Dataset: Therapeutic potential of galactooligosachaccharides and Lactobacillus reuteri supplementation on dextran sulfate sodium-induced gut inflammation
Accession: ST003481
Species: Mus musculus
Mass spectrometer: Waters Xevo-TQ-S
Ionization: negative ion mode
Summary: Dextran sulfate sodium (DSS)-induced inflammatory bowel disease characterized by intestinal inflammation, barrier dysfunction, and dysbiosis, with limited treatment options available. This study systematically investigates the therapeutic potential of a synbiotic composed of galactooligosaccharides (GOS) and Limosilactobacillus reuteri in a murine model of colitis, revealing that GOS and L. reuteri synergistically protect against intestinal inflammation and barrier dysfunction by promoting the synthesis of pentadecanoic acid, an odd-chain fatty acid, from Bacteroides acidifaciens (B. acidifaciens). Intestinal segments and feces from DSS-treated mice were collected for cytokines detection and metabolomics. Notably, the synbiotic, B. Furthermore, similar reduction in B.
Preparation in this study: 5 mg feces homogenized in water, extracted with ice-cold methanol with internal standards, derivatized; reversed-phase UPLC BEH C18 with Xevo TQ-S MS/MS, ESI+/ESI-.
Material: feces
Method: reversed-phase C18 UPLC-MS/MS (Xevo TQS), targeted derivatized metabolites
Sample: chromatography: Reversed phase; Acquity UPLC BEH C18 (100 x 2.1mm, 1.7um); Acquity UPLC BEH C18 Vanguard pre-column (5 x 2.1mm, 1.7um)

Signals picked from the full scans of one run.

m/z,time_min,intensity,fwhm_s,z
414.300,12.05,6.5e3,3,-
464.300,12.13,1.1e4,1,-
414.300,12.18,2.0e5,2,-
376.210,12.23,2.5e3,2,-
414.300,12.27,1.5e4,3,-
414.300,12.34,5.3e3,1,-
440.300,12.36,4.1e4,2,-
464.300,12.36,1.0e6,2,-
376.210,12.46,4.9e3,1,-
440.300,12.49,1.8e6,2,-
464.300,12.53,2.9e6,2,-
379.210,12.53,3.0e4,2,-
376.210,12.54,6.3e6,2,-
414.300,12.57,4.3e7,3,-
379.210,12.64,6.4e5,2,-
376.210,12.65,4.1e6,2,-
440.300,12.73,5.5e6,2,-
464.300,12.73,2.5e6,2,-
376.210,12.83,9.9e3,2,-
440.300,12.89,2.3e6,3,-
464.300,12.92,1.3e4,2,-
